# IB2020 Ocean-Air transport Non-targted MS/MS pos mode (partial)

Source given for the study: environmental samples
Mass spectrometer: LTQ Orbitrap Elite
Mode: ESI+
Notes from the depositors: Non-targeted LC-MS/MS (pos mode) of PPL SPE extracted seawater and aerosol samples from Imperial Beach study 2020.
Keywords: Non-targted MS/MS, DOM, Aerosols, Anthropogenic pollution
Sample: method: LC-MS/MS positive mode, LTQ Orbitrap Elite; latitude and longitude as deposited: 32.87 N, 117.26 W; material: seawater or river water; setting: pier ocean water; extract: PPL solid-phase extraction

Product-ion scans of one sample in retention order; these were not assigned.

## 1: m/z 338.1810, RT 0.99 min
msms = [
    (306.1537, 1.000),
    (160.0963, 0.698),
    (338.1852, 0.676),
    (118.0858, 0.203),
    (288.1435, 0.187),
    (174.1119, 0.144),
    (144.1014, 0.138),
    (204.1223, 0.105),
    (142.0859, 0.088),
    (320.1704, 0.075),
    (274.1280, 0.066),
    (130.0857, 0.061),
    (98.0594, 0.059),
    (74.0597, 0.059),
    (88.0752, 0.057),
    (270.1326, 0.040),
    (256.1171, 0.035),
    (102.0545, 0.034),
    (320.0706, 0.033),
    (192.1221, 0.031),
    (320.1178, 0.028),
    (321.1062, 0.027),
    (116.0696, 0.026),
    (186.1113, 0.026),
    (162.1116, 0.025),
    (112.0746, 0.025),
    (58.0649, 0.024),
    (146.0800, 0.024)
]

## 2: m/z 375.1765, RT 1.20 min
msms = [
    (375.1755, 1.000),
    (331.1492, 0.161),
    (360.1516, 0.066),
    (316.1250, 0.049),
    (342.1406, 0.039),
    (244.1034, 0.030),
    (310.1164, 0.021),
    (357.1035, 0.019),
    (314.1240, 0.009),
    (257.1146, 0.009),
    (347.1247, 0.009),
    (329.1134, 0.009),
    (283.1296, 0.008),
    (307.1293, 0.008),
    (311.1248, 0.007),
    (205.0716, 0.006),
    (357.1709, 0.005),
    (343.0645, 0.005)
]

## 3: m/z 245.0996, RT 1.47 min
msms = [
    (245.0986, 1.000),
    (146.0813, 0.024),
    (227.1076, 0.021),
    (112.0870, 0.018),
    (212.9970, 0.017),
    (203.1069, 0.016),
    (217.1228, 0.016),
    (140.1069, 0.016),
    (199.1119, 0.016),
    (70.0652, 0.015),
    (199.0746, 0.015),
    (217.0854, 0.015),
    (199.1485, 0.015),
    (227.1430, 0.014),
    (171.0807, 0.013),
    (185.1322, 0.013),
    (171.1162, 0.012),
    (189.0906, 0.011),
    (185.0970, 0.010),
    (58.9002, 0.008),
    (185.0599, 0.008),
    (213.0730, 0.007),
    (64.9090, 0.007),
    (101.0970, 0.007)
]

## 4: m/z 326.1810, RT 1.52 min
msms = [
    (308.1147, 1.000),
    (308.0764, 0.801),
    (262.1065, 0.477),
    (280.0813, 0.376),
    (280.1194, 0.370),
    (308.1533, 0.297),
    (236.1139, 0.259),
    (194.1030, 0.238),
    (220.0964, 0.235),
    (309.1089, 0.231),
    (290.1030, 0.228),
    (262.0710, 0.222),
    (234.0752, 0.199),
    (309.1463, 0.185),
    (308.1878, 0.179),
    (248.0918, 0.147),
    (114.0907, 0.143),
    (174.0415, 0.139),
    (218.1185, 0.138),
    (236.0919, 0.138),
    (252.0840, 0.136),
    (214.0290, 0.135),
    (206.0810, 0.134),
    (176.1285, 0.131),
    (89.9559, 0.124),
    (294.1457, 0.123),
    (232.7601, 0.121),
    (264.0842, 0.121)
]

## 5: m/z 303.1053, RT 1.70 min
msms = [
    (303.1029, 1.000),
    (285.1205, 0.018),
    (285.0865, 0.016),
    (285.1463, 0.016),
    (243.1367, 0.015),
    (271.1278, 0.011),
    (257.0883, 0.011),
    (275.1371, 0.010),
    (275.1013, 0.009),
    (271.0741, 0.009),
    (285.0477, 0.009),
    (229.1223, 0.008),
    (243.0775, 0.007),
    (267.1361, 0.006),
    (149.0603, 0.005),
    (156.0647, 0.005)
]

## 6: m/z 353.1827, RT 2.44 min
msms = [
    (353.1791, 1.000),
    (325.1860, 0.180),
    (335.1671, 0.045),
    (335.1248, 0.042),
    (321.1086, 0.022),
    (307.1289, 0.016),
    (307.1758, 0.015),
    (293.1140, 0.012),
    (212.1022, 0.012),
    (317.1136, 0.010),
    (321.1760, 0.009),
    (336.1091, 0.009),
    (321.1455, 0.008),
    (335.0865, 0.008),
    (275.1034, 0.008),
    (291.1338, 0.008),
    (289.1170, 0.007),
    (308.1094, 0.006),
    (309.1432, 0.006),
    (303.0984, 0.006),
    (318.0932, 0.005)
]

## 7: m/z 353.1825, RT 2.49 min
msms = [
    (335.1242, 1.000),
    (292.0805, 0.393),
    (335.1627, 0.369),
    (335.0871, 0.349),
    (325.1863, 0.337),
    (321.1091, 0.306),
    (307.1290, 0.272),
    (293.1142, 0.193),
    (307.0933, 0.184),
    (321.1460, 0.156),
    (275.1029, 0.131),
    (336.1083, 0.129),
    (317.1125, 0.126),
    (289.1173, 0.110),
    (303.0992, 0.106),
    (308.1093, 0.103),
    (263.1028, 0.101),
    (336.1462, 0.095),
    (291.1330, 0.095),
    (220.0964, 0.094),
    (309.1452, 0.089),
    (277.1164, 0.082),
    (317.1487, 0.077),
    (261.0901, 0.076),
    (279.1347, 0.072),
    (307.1669, 0.071),
    (279.0986, 0.071),
    (289.0821, 0.070)
]

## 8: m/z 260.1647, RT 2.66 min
msms = [
    (260.1637, 1.000),
    (186.1127, 0.019),
    (232.0954, 0.018),
    (242.0583, 0.013),
    (214.0850, 0.011),
    (101.0596, 0.011),
    (242.0816, 0.010),
    (232.1315, 0.009),
    (228.1375, 0.009),
    (232.0615, 0.008),
    (228.0866, 0.007),
    (186.0917, 0.007),
    (216.1029, 0.006),
    (242.1188, 0.006),
    (186.0766, 0.006),
    (242.1752, 0.005),
    (218.0824, 0.005),
    (112.1120, 0.005),
    (228.0657, 0.005),
    (200.0704, 0.005)
]

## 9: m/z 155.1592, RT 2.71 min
msms = [
    (155.1588, 1.000),
    (121.0978, 0.744),
    (92.0601, 0.271),
    (91.0539, 0.157),
    (93.0665, 0.014)
]

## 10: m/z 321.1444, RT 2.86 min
msms = [
    (321.1454, 1.000),
    (303.1331, 0.218),
    (271.1071, 0.111),
    (277.1540, 0.082),
    (289.1174, 0.049),
    (178.1095, 0.020),
    (261.1229, 0.017),
    (303.1001, 0.012),
    (245.1280, 0.011),
    (275.1392, 0.010),
    (289.0843, 0.007),
    (261.0896, 0.006),
    (293.1509, 0.006),
    (247.1099, 0.005)
]

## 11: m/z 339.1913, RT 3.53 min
msms = [
    (339.1914, 1.000),
    (324.1670, 0.220),
    (307.1756, 0.071),
    (228.1584, 0.038),
    (325.1704, 0.035),
    (210.1603, 0.034),
    (251.1384, 0.033),
    (322.1276, 0.030),
    (142.0993, 0.029),
    (322.2339, 0.026),
    (308.1122, 0.025),
    (294.1699, 0.022),
    (322.1645, 0.013),
    (265.1530, 0.012),
    (290.1006, 0.011),
    (322.2010, 0.011),
    (262.1079, 0.011),
    (308.1793, 0.010),
    (304.1172, 0.010),
    (280.1163, 0.009),
    (166.0860, 0.009),
    (309.1442, 0.009),
    (321.1450, 0.008),
    (307.1310, 0.008),
    (294.1342, 0.008),
    (321.1813, 0.008),
    (276.1233, 0.007),
    (279.1350, 0.006)
]

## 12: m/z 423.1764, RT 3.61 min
msms = [
    (391.1509, 1.000),
    (405.1639, 0.489),
    (351.1052, 0.378),
    (118.1494, 0.350),
    (229.8366, 0.350),
    (339.8219, 0.343),
    (52.9909, 0.342),
    (167.0728, 0.335),
    (208.1261, 0.329),
    (373.1404, 0.328),
    (163.8456, 0.325),
    (201.0385, 0.315),
    (90.0346, 0.315),
    (52.9575, 0.295),
    (56.9108, 0.284),
    (139.1836, 0.281),
    (50.0479, 0.269)
]
